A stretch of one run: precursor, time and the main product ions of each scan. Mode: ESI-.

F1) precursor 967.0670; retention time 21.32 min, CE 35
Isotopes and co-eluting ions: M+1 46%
m/z | Relative intensity (%)
---: | ---:
301.1803 | 15.78
340.8633 | 4.79
446.2128 | 4.16
475.4083 | 4.20
571.2856 | 4.48
600.7421 | 9.14
614.9377 | 8.44
718.9500 | 4.15
797.6329 | 4.45
904.7905 | 18.88
934.7846 | 100.00
948.9258 | 13.95

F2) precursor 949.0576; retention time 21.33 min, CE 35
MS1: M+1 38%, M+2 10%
m/z | Relative intensity (%)
---: | ---:
299.0676 | 9.32
884.8886 | 4.45
902.8949 | 8.73
912.7833 | 67.14
930.7049 | 100.00

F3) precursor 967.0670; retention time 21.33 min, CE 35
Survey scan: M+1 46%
m/z | Relative intensity (%)
---: | ---:
302.1936 | 5.29
461.1912 | 6.41
461.9321 | 6.26
462.8809 | 9.31
633.0556 | 6.53
720.1005 | 5.00
737.7209 | 4.05
786.9761 | 8.81
876.2957 | 7.52
888.0853 | 26.73
893.1631 | 5.94
905.2237 | 33.35
906.0765 | 15.67
916.1810 | 11.07
923.0521 | 12.12
924.2295 | 4.34
932.1427 | 7.67
933.9719 | 4.36
934.8956 | 55.47
936.0455 | 8.34
948.9138 | 89.79
949.9662 | 100.00
953.1287 | 12.26

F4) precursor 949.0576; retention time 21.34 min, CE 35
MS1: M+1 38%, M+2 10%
m/z | Relative intensity (%)
---: | ---:
298.9669 | 7.82
299.9934 | 4.94
885.8601 | 5.35
903.9835 | 9.87
913.3181 | 26.51
913.9785 | 72.07
931.2006 | 38.31
931.8968 | 100.00

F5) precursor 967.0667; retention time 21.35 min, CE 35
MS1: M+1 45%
m/z | Relative intensity (%)
---: | ---:
300.9732 | 28.42
303.2778 | 15.54
416.4048 | 20.62
442.9812 | 23.17
475.0873 | 17.66
598.5469 | 8.11
627.1623 | 10.94
630.6740 | 16.70
635.1155 | 9.98
656.6046 | 10.94
682.0202 | 25.05
704.9271 | 16.58
795.9659 | 13.62
905.0497 | 11.86
923.3022 | 23.02
933.9002 | 20.87
934.9430 | 100.00
948.7188 | 78.08

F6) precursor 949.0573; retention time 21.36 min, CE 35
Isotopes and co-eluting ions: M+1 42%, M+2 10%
m/z | Relative intensity (%)
---: | ---:
298.9932 | 8.14
884.9030 | 5.57
902.9848 | 7.37
912.8870 | 71.53
930.1777 | 8.06
930.8088 | 100.00

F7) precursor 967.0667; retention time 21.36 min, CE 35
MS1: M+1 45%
m/z | Relative intensity (%)
---: | ---:
300.1286 | 6.51
301.0812 | 13.81
568.9388 | 6.08
643.3599 | 7.47
755.2983 | 4.26
886.4454 | 5.62
887.9196 | 13.77
905.9215 | 8.25
921.5751 | 5.51
923.9850 | 7.11
931.5395 | 21.91
933.0119 | 5.77
934.0772 | 8.03
934.9443 | 40.99
948.8772 | 42.75
949.7681 | 100.00

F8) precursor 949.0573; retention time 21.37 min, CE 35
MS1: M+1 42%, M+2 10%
m/z | Relative intensity (%)
---: | ---:
299.0507 | 7.65
903.9313 | 10.08
913.0319 | 20.02
913.8278 | 64.94
930.9602 | 27.56
931.8620 | 100.00

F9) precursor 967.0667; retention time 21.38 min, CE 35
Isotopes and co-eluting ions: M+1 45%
m/z | Relative intensity (%)
---: | ---:
301.0872 | 27.81
407.2155 | 36.06
445.0637 | 5.05
558.0693 | 16.58
568.7203 | 8.88
596.0641 | 8.12
633.1834 | 9.71
726.8845 | 16.66
814.8798 | 15.42
828.3132 | 10.63
887.0141 | 8.90
904.7608 | 21.77
931.4838 | 10.87
934.9191 | 100.00
935.8191 | 18.16
938.7800 | 5.83
947.9484 | 13.89
948.9617 | 75.83

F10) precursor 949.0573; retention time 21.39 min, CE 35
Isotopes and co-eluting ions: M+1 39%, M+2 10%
m/z | Relative intensity (%)
---: | ---:
299.0492 | 9.96
884.8631 | 4.97
894.9114 | 4.41
902.9073 | 8.73
912.7963 | 67.43
930.2833 | 14.50
930.8847 | 100.00

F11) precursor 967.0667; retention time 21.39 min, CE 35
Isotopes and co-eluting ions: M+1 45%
m/z | Relative intensity (%)
---: | ---:
303.1012 | 10.92
417.8843 | 5.18
731.0920 | 12.37
860.6227 | 6.11
887.1606 | 5.99
905.0691 | 8.62
905.8724 | 13.65
922.8206 | 7.14
934.1448 | 4.36
935.1776 | 23.13
936.0396 | 12.01
948.8763 | 45.87
949.9052 | 100.00

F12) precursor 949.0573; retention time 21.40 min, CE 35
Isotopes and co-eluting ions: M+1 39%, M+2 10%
m/z | Relative intensity (%)
---: | ---:
299.0021 | 5.84
903.9330 | 8.80
913.0349 | 11.82
913.8431 | 72.41
931.0607 | 24.01
931.8200 | 100.00

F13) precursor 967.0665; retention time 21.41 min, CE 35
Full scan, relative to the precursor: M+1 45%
m/z | Relative intensity (%)
---: | ---:
301.0555 | 20.37
302.1458 | 5.78
445.1198 | 7.42
489.0589 | 5.23
514.8066 | 7.97
569.0847 | 13.02
601.5955 | 14.55
614.8409 | 17.35
635.0884 | 5.78
697.3350 | 7.97
726.6094 | 6.32
843.0803 | 11.24
886.6672 | 12.08
889.0767 | 5.24
905.1400 | 5.78
923.0967 | 16.30
930.7298 | 10.62
934.8686 | 41.67
948.8032 | 100.00

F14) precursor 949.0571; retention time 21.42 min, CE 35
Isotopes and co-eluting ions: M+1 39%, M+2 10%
m/z | Relative intensity (%)
---: | ---:
298.9048 | 10.19
884.9537 | 4.15
902.8776 | 6.56
912.7836 | 72.27
930.6815 | 100.00

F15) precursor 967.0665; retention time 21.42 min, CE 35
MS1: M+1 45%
m/z | Relative intensity (%)
---: | ---:
301.2139 | 8.14
537.1313 | 8.22
737.9963 | 6.18
747.2974 | 10.32
873.7209 | 9.96
888.0007 | 4.08
905.9122 | 16.82
935.0452 | 13.90
948.9094 | 56.20
949.8220 | 100.00

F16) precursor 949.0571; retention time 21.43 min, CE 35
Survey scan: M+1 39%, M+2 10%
m/z | Relative intensity (%)
---: | ---:
299.0176 | 5.78
903.8123 | 6.87
912.8512 | 17.15
913.8038 | 68.16
930.8613 | 20.96
931.8092 | 100.00

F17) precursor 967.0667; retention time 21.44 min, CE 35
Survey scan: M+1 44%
m/z | Relative intensity (%)
---: | ---:
445.8931 | 15.25
461.3590 | 9.19
500.9830 | 6.57
584.9142 | 14.97
590.8606 | 8.17
609.2968 | 11.21
613.2708 | 8.16
616.7592 | 6.06
626.8857 | 6.56
644.8936 | 11.29
646.2396 | 6.05
669.0380 | 7.62
780.9708 | 10.35
797.1224 | 18.08
814.6904 | 17.60
858.8958 | 7.82
861.0020 | 6.05
887.2213 | 12.98
905.1655 | 23.51
922.6951 | 6.54
934.6613 | 57.86
948.7281 | 100.00

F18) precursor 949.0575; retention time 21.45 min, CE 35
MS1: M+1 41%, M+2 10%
m/z | Relative intensity (%)
---: | ---:
299.0435 | 7.49
902.8228 | 8.26
912.7609 | 59.38
930.7935 | 100.00

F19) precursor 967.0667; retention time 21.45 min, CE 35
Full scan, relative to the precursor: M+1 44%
m/z | Relative intensity (%)
---: | ---:
301.0399 | 7.96
466.1824 | 6.74
635.1091 | 6.09
696.6624 | 6.51
797.8068 | 10.76
805.1244 | 6.95
886.7416 | 13.43
887.8152 | 10.24
904.7081 | 25.54
905.9539 | 34.72
922.5510 | 10.41
931.6501 | 28.08
935.9952 | 8.12
942.8111 | 6.96
948.8289 | 65.58
949.8118 | 100.00

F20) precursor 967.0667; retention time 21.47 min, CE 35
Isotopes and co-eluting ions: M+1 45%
m/z | Relative intensity (%)
---: | ---:
301.2860 | 7.53
424.0980 | 7.06
481.1234 | 6.09
514.0276 | 7.54
629.2652 | 14.47
631.9703 | 4.63
654.0565 | 5.60
904.8996 | 55.91
911.3550 | 13.95
923.0607 | 19.93
930.7097 | 5.14
934.9161 | 42.72
948.7476 | 100.00
954.3433 | 14.38

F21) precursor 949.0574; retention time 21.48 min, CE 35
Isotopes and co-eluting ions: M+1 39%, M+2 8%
m/z | Relative intensity (%)
---: | ---:
299.1255 | 9.27
902.7405 | 8.43
912.7298 | 64.55
930.6949 | 100.00

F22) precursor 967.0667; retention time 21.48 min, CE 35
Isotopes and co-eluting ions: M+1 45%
m/z | Relative intensity (%)
---: | ---:
880.0823 | 6.95
888.0438 | 7.17
904.8528 | 7.42
905.9802 | 20.94
934.9971 | 15.70
935.9804 | 27.29
939.1057 | 5.22
948.7407 | 49.22
949.8029 | 100.00

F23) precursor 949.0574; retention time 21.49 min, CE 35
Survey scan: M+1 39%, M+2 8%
m/z | Relative intensity (%)
---: | ---:
299.0535 | 8.33
904.0167 | 6.87
912.9653 | 14.26
913.8139 | 75.73
931.1627 | 38.11
931.8516 | 100.00

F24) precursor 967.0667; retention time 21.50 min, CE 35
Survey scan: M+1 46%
m/z | Relative intensity (%)
---: | ---:
301.1577 | 34.20
302.0857 | 8.41
445.2605 | 35.03
482.9653 | 9.12
587.1378 | 9.13
590.8532 | 5.50
601.4657 | 9.85
626.1872 | 16.42
633.2393 | 30.57
648.6971 | 15.67
649.7017 | 12.77
666.9980 | 7.69
751.1983 | 14.22
752.9261 | 12.10
797.1794 | 7.68
810.9980 | 10.65
852.6209 | 9.84
877.0130 | 13.53
886.9706 | 14.50
904.8248 | 61.96
923.1415 | 14.23
930.7833 | 16.06
935.0994 | 100.00
948.8112 | 83.20

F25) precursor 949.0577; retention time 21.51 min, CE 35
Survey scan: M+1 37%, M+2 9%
m/z | Relative intensity (%)
---: | ---:
298.9644 | 8.47
903.0161 | 6.95
912.3294 | 12.95
912.9518 | 57.42
930.7534 | 100.00

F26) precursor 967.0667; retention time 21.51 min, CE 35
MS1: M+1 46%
m/z | Relative intensity (%)
---: | ---:
301.0177 | 8.78
601.2618 | 5.01
616.8753 | 5.16
735.8302 | 5.66
821.4122 | 6.08
886.9579 | 4.30
905.8797 | 31.88
934.9643 | 23.86
948.9898 | 41.85
949.8433 | 100.00

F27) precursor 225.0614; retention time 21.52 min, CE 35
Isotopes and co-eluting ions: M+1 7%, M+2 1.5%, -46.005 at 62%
m/z | Relative intensity (%)
---: | ---:
178.9881 | 100.00

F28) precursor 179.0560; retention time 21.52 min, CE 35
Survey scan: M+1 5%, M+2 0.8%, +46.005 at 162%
m/z | Relative intensity (%)
---: | ---:
59.0675 | 6.30
87.0269 | 10.83
88.9591 | 83.40
101.0209 | 11.88
113.0392 | 19.75
119.0110 | 51.27
125.1357 | 8.49
130.9938 | 22.64
143.0043 | 89.45
148.9967 | 19.97
161.0550 | 100.00

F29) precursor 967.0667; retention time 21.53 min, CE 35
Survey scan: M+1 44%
m/z | Relative intensity (%)
---: | ---:
316.6696 | 12.34
404.7841 | 11.12
434.8691 | 6.51
445.1303 | 8.07
481.0977 | 7.57
531.9637 | 8.59
600.7590 | 11.26
617.6775 | 9.13
632.8406 | 13.28
707.3879 | 7.04
727.3682 | 8.59
886.3208 | 8.09
904.7050 | 69.24
905.4069 | 13.67
922.9697 | 10.60
930.5966 | 7.57
934.6429 | 73.39
948.7363 | 100.00

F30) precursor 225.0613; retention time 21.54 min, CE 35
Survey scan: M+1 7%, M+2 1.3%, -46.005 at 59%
m/z | Relative intensity (%)
---: | ---:
179.0324 | 100.00

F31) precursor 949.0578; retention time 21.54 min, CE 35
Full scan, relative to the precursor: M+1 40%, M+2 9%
m/z | Relative intensity (%)
---: | ---:
299.0451 | 10.60
884.9161 | 4.58
902.8901 | 8.95
912.8224 | 68.07
930.1312 | 4.55
930.7634 | 100.00

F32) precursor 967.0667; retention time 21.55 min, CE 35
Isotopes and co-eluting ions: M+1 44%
m/z | Relative intensity (%)
---: | ---:
552.4680 | 4.83
630.5720 | 5.67
644.4536 | 4.56
783.0176 | 5.66
887.8020 | 8.78
905.1708 | 11.85
905.9807 | 7.76
923.9681 | 13.99
934.9277 | 7.55
936.0650 | 14.00
948.9979 | 35.18
949.9894 | 100.00
951.6342 | 8.70
952.9193 | 5.40

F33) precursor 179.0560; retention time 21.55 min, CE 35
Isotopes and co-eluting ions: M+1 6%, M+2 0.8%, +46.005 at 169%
m/z | Relative intensity (%)
---: | ---:
71.0988 | 8.08
86.9435 | 13.50
89.0355 | 74.27
101.0731 | 9.69
113.0299 | 23.56
118.9428 | 48.10
125.0720 | 6.27
130.9293 | 23.85
143.0555 | 78.12
149.1734 | 11.44
159.0852 | 4.14
160.9133 | 100.00

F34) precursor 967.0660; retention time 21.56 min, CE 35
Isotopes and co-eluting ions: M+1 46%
m/z | Relative intensity (%)
---: | ---:
365.1802 | 7.21
886.9965 | 4.24
902.7369 | 11.58
905.0479 | 15.53
906.5677 | 4.98
923.2896 | 5.07
930.8946 | 5.64
934.9476 | 31.86
948.9077 | 100.00

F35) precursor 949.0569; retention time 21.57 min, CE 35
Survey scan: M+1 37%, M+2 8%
m/z | Relative intensity (%)
---: | ---:
299.0339 | 11.77
902.8258 | 10.27
912.1064 | 4.76
912.8382 | 68.90
930.6901 | 100.00

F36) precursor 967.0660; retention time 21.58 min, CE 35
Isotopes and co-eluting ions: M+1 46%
m/z | Relative intensity (%)
---: | ---:
433.3906 | 5.80
634.0671 | 6.93
781.9404 | 4.32
905.4686 | 26.95
922.6370 | 7.30
923.8487 | 9.51
933.1211 | 14.05
934.8613 | 18.90
935.6910 | 14.65
940.6783 | 6.51
943.4290 | 5.07
948.5546 | 14.38
949.8445 | 100.00

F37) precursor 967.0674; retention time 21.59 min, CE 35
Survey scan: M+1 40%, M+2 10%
m/z | Relative intensity (%)
---: | ---:
448.9145 | 4.30
882.0378 | 4.08
905.0247 | 15.54
931.0857 | 5.63
934.9557 | 21.42
948.8509 | 100.00

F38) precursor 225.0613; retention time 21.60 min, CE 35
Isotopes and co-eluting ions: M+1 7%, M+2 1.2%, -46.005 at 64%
m/z | Relative intensity (%)
---: | ---:
178.9215 | 100.00

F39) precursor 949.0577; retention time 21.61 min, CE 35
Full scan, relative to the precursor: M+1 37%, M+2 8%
m/z | Relative intensity (%)
---: | ---:
299.0379 | 7.28
902.9068 | 4.97
912.7513 | 65.77
930.7519 | 100.00

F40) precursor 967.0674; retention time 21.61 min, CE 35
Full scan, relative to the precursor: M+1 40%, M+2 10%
m/z | Relative intensity (%)
---: | ---:
274.9959 | 5.08
302.0358 | 5.47
334.9756 | 4.66
444.9238 | 9.16
603.9816 | 5.07
634.2573 | 7.52
655.8488 | 5.89
684.1385 | 6.38
754.4252 | 5.09
782.8768 | 4.24
847.1700 | 7.93
888.0286 | 17.36
893.9465 | 5.07
906.0576 | 22.85
923.1091 | 11.99
934.9480 | 26.32
949.7004 | 100.00
958.6533 | 5.89

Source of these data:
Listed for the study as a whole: Jatropha curcas, blank sample
Mass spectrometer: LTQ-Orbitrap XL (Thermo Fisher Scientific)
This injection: tissue: fruit; isolate: KDRI2022_SE15_JC0003; dev stage: stage 3
Study: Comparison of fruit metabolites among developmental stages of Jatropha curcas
